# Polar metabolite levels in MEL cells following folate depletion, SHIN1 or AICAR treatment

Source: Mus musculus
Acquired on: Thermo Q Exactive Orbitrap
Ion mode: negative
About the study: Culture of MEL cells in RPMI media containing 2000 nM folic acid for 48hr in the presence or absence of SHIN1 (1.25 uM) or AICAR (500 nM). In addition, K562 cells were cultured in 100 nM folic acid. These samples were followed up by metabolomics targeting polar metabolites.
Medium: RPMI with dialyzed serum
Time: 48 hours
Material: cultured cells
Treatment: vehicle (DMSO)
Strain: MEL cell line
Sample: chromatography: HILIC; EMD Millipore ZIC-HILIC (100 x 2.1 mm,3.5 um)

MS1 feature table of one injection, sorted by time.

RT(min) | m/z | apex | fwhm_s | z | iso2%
9.89 | 167.035 | 1.3e5 | 9 | - | -
9.89 | 280.035 | 1.1e5 | 9 | - | -
9.89 | 247.039 | 1.1e5 | 11 | - | -
9.89 | 124.988 | 1.0e5 | 32 | - | -
9.89 | 162.012 | 7.4e4 | 46 | - | -
9.89 | 331.031 | 6.5e4 | 18 | - | -
9.89 | 511.055 | 6.4e4 | 16 | - | -
9.93 | 267.072 | 3.3e5 | 18 | - | -
9.93 | 301.065 | 2.0e5 | 7 | - | -
9.93 | 201.040 | 1.9e5 | 14 | - | -
9.93 | 247.045 | 1.9e5 | 30 | - | -
9.93 | 343.091 | 1.8e5 | 11 | - | -
9.93 | 333.092 | 1.7e5 | 9 | - | -
9.93 | 271.056 | 9.8e4 | 16 | - | -
9.93 | 179.019 | 9.3e4 | 50 | - | -
9.93 | 322.058 | 7.6e4 | 16 | - | -
9.97 | 277.056 | 6.7e5 | 32 | - | -
9.97 | 261.072 | 6.3e5 | 16 | - | -
9.97 | 300.036 | 5.8e5 | 18 | 1 | 18
9.97 | 284.054 | 2.7e5 | 11 | - | -
9.97 | 200.020 | 2.7e5 | 32 | - | -
9.97 | 558.065 | 2.3e5 | 14 | - | -
9.97 | 334.125 | 1.8e5 | 14 | - | -
9.97 | 197.009 | 1.4e5 | 25 | - | -
9.97 | 306.063 | 1.2e5 | 16 | - | -
9.97 | 132.035 | 1.1e5 | 9 | - | -
9.97 | 136.037 | 1.1e5 | 9 | - | -
9.97 | 230.030 | 1.0e5 | 30 | - | -
9.97 | 419.046 | 1.0e5 | 16 | - | -
9.97 | 280.067 | 8.2e4 | 11 | - | -
9.97 | 361.022 | 7.7e4 | 9 | - | -
9.97 | 374.086 | 7.4e4 | 14 | - | -
9.97 | 140.035 | 5.9e4 | 18 | - | -
9.97 | 283.067 | 5.7e4 | 14 | - | -
10.01 | 335.042 | 7.4e5 | 23 | 1 | 12
10.01 | 272.053 | 5.5e5 | 11 | - | -
10.01 | 307.083 | 3.7e5 | 16 | - | -
10.01 | 199.024 | 3.3e5 | 21 | - | -
10.01 | 154.012 | 3.3e5 | 11 | - | -
10.01 | 319.076 | 2.7e5 | 11 | - | -
10.01 | 347.122 | 2.3e5 | 16 | - | -
10.01 | 118.998 | 1.9e5 | 60 | - | -
10.01 | 249.025 | 1.9e5 | 16 | - | -
10.01 | 164.048 | 1.9e5 | 11 | - | -
10.01 | 334.046 | 1.9e5 | 18 | - | -
10.01 | 273.025 | 1.8e5 | 25 | - | -
10.01 | 103.999 | 1.2e5 | 60 | - | -
10.01 | 316.030 | 1.1e5 | 16 | - | -
10.01 | 159.022 | 1.0e5 | 9 | - | -
10.01 | 287.050 | 1.0e5 | 9 | - | -
10.01 | 315.056 | 1.0e5 | 27 | - | -
10.01 | 334.058 | 8.9e4 | 25 | - | -
10.01 | 164.046 | 8.6e4 | 9 | - | -
10.01 | 213.001 | 8.3e4 | 11 | - | -
10.01 | 363.057 | 8.2e4 | 23 | - | -
10.01 | 144.975 | 7.3e4 | 9 | - | -
10.01 | 156.030 | 6.5e4 | 11 | - | -
10.05 | 336.109 | 7.4e5 | 14 | - | -
10.05 | 171.006 | 3.8e5 | 11 | - | -
10.05 | 290.051 | 3.1e5 | 30 | - | -
10.05 | 363.073 | 3.0e5 | 16 | - | -
10.05 | 246.062 | 1.6e5 | 32 | - | -
10.05 | 352.069 | 1.5e5 | 21 | - | -
10.05 | 305.070 | 1.3e5 | 14 | - | -
10.05 | 495.127 | 1.3e5 | 11 | - | -
10.05 | 344.083 | 9.9e4 | 11 | - | -
10.05 | 346.007 | 9.6e4 | 21 | - | -
10.05 | 466.101 | 9.1e4 | 18 | - | -
10.05 | 522.090 | 7.4e4 | 14 | - | -
10.05 | 164.001 | 7.0e4 | 16 | - | -
10.05 | 309.046 | 6.9e4 | 46 | - | -
10.05 | 250.056 | 6.6e4 | 16 | - | -
10.05 | 286.020 | 6.6e4 | 11 | - | -
10.05 | 392.047 | 6.5e4 | 21 | - | -
10.05 | 112.999 | 6.3e4 | 16 | - | -
10.05 | 123.902 | 5.9e4 | 16 | - | -
10.08 | 186.038 | 8.8e5 | 21 | - | -
10.08 | 351.102 | 6.0e5 | 11 | 1 | -
10.08 | 229.035 | 5.1e5 | 51 | - | -
10.08 | 268.030 | 4.1e5 | 21 | - | -
10.08 | 329.120 | 3.1e5 | 14 | - | -
10.08 | 229.011 | 2.9e5 | 14 | - | -
10.08 | 282.083 | 2.2e5 | 11 | - | -
10.08 | 110.024 | 2.2e5 | 41 | - | -
10.08 | 506.172 | 1.9e5 | 14 | 1 | 4
10.08 | 165.053 | 1.7e5 | 18 | - | -
10.08 | 411.068 | 1.7e5 | 16 | - | -
10.08 | 319.030 | 1.6e5 | 16 | - | -
10.08 | 190.053 | 1.5e5 | 21 | - | -
10.08 | 321.094 | 1.3e5 | 41 | - | -
10.08 | 220.013 | 1.2e5 | 18 | - | -
10.08 | 299.052 | 8.5e4 | 16 | - | -
10.08 | 240.014 | 8.5e4 | 18 | - | -
10.08 | 125.024 | 8.0e4 | 48 | - | -
10.08 | 349.057 | 7.9e4 | 18 | - | -
10.08 | 361.041 | 7.4e4 | 21 | - | -
10.08 | 234.061 | 7.2e4 | 37 | - | -
10.08 | 483.110 | 6.7e4 | 9 | - | -
10.08 | 181.014 | 6.6e4 | 16 | - | -
10.08 | 202.012 | 6.1e4 | 16 | - | -
10.10 | 509.101 | 8.7e4 | 14 | 1 | -
10.12 | 201.004 | 4.9e5 | 14 | - | -
10.12 | 302.051 | 4.6e5 | 16 | 1 | -
10.12 | 160.025 | 4.4e5 | 14 | - | -
10.12 | 234.025 | 4.1e5 | 14 | - | -
10.12 | 306.046 | 3.4e5 | 21 | 1 | -
10.12 | 341.109 | 3.4e5 | 18 | 1 | -
10.12 | 278.051 | 1.7e5 | 23 | - | -
10.12 | 300.048 | 1.5e5 | 25 | - | -
10.12 | 204.036 | 1.5e5 | 21 | - | -
10.12 | 212.020 | 1.2e5 | 16 | - | -
10.12 | 267.033 | 1.1e5 | 18 | - | -
10.12 | 333.046 | 1.1e5 | 18 | - | -
10.12 | 171.030 | 9.4e4 | 14 | - | -
10.12 | 460.073 | 9.3e4 | 16 | - | -
10.12 | 448.103 | 9.2e4 | 11 | - | -
10.12 | 261.061 | 9.0e4 | 32 | - | -
10.12 | 269.041 | 8.8e4 | 9 | - | -
10.12 | 533.134 | 6.8e4 | 14 | - | -
10.12 | 164.112 | 6.1e4 | 14 | - | -
10.12 | 341.036 | 5.9e4 | 37 | - | -
10.16 | 350.053 | 2.7e5 | 21 | - | -
10.16 | 248.077 | 2.2e5 | 11 | - | -
10.16 | 346.056 | 2.2e5 | 16 | - | -
10.16 | 466.002 | 2.1e5 | 16 | - | -
10.16 | 344.026 | 1.5e5 | 14 | - | -
10.16 | 491.096 | 1.2e5 | 14 | - | -
10.16 | 447.991 | 9.1e4 | 14 | - | -
10.16 | 448.004 | 8.6e4 | 11 | - | -
10.16 | 381.083 | 7.2e4 | 21 | - | -
10.20 | 158.993 | 8.8e5 | 14 | - | -
10.20 | 362.073 | 4.8e5 | 23 | - | -
10.20 | 380.064 | 1.1e5 | 18 | - | -
10.20 | 125.047 | 7.9e4 | 11 | - | -
10.20 | 487.099 | 7.5e4 | 9 | - | -
10.20 | 249.061 | 7.5e4 | 18 | - | -
10.20 | 112.040 | 7.5e4 | 51 | - | -
10.20 | 317.062 | 6.5e4 | 32 | - | -
10.20 | 147.035 | 6.2e4 | 18 | - | -
10.20 | 98.967 | 6.1e4 | 23 | - | -
10.20 | 147.024 | 6.0e4 | 9 | - | -
10.24 | 364.052 | 3.6e5 | 14 | 1 | -
10.24 | 313.044 | 2.6e5 | 14 | - | -
10.24 | 382.079 | 2.6e5 | 23 | - | -
10.24 | 90.028 | 1.5e5 | 14 | - | -
10.24 | 323.028 | 1.5e5 | 14 | - | -
10.24 | 317.051 | 1.3e5 | 18 | - | -
10.24 | 293.051 | 1.1e5 | 53 | - | -
10.24 | 222.062 | 8.2e4 | 9 | - | -
10.24 | 203.067 | 8.0e4 | 16 | - | -
10.26 | 510.073 | 1.1e5 | 18 | - | -
10.28 | 334.078 | 7.9e5 | 25 | 1 | -
10.28 | 628.058 | 4.5e5 | 14 | 1 | -
10.28 | 331.007 | 2.9e5 | 9 | - | -
10.28 | 520.117 | 2.2e5 | 25 | - | -
10.28 | 236.041 | 1.8e5 | 14 | - | -
10.28 | 73.029 | 1.7e5 | 18 | - | -
10.28 | 332.062 | 1.6e5 | 35 | - | -
10.28 | 219.051 | 1.2e5 | 16 | - | -
10.28 | 208.028 | 1.2e5 | 14 | - | -
10.28 | 243.098 | 9.3e4 | 14 | - | -
10.28 | 322.044 | 9.0e4 | 14 | - | -
10.28 | 710.051 | 6.4e4 | 11 | - | -
10.28 | 267.014 | 5.9e4 | 37 | - | -
10.31 | 613.142 | 8.5e5 | 14 | 1 | -
10.31 | 176.020 | 5.9e5 | 14 | - | -
10.31 | 202.072 | 5.7e5 | 14 | - | -
10.31 | 379.029 | 4.9e5 | 12 | 1 | -
10.31 | 219.014 | 4.7e5 | 21 | - | -
10.31 | 72.009 | 4.2e5 | 12 | - | -
10.31 | 346.018 | 3.5e5 | 9 | - | -
10.31 | 161.045 | 3.3e5 | 28 | - | -
10.31 | 338.989 | 2.0e5 | 9 | - | -
10.31 | 347.002 | 1.9e5 | 9 | - | -
10.31 | 204.015 | 1.5e5 | 16 | - | -
10.31 | 119.035 | 1.4e5 | 55 | - | -
10.31 | 246.968 | 1.3e5 | 9 | - | -
10.31 | 78.959 | 1.1e5 | 18 | - | -
10.31 | 246.025 | 9.0e4 | 23 | - | -
10.31 | 356.047 | 8.6e4 | 9 | - | -
10.31 | 376.052 | 7.5e4 | 18 | - | -
10.31 | 104.035 | 7.2e4 | 25 | - | -
10.35 | 143.035 | 5.2e5 | 14 | - | -
10.35 | 165.040 | 5.0e5 | 23 | - | -
10.35 | 353.053 | 4.9e5 | 18 | 1 | -
10.35 | 427.053 | 4.0e5 | 12 | 1 | -
10.35 | 343.042 | 3.6e5 | 14 | 1 | -
10.35 | 157.014 | 2.0e5 | 21 | - | -
10.35 | 352.057 | 1.4e5 | 16 | - | -
10.35 | 135.971 | 1.0e5 | 62 | - | -
10.35 | 229.046 | 1.0e5 | 14 | - | -
10.35 | 378.032 | 9.5e4 | 18 | - | -
10.35 | 149.034 | 8.7e4 | 28 | - | -
10.35 | 336.046 | 6.9e4 | 21 | - | -
10.35 | 115.040 | 6.9e4 | 46 | - | -
10.35 | 184.061 | 6.2e4 | 16 | - | -
10.35 | 265.020 | 6.0e4 | 18 | - | -
10.35 | 171.041 | 5.9e4 | 16 | - | -
10.39 | 99.009 | 8.9e5 | 78 | - | -
10.39 | 391.032 | 7.6e5 | 14 | 1 | -
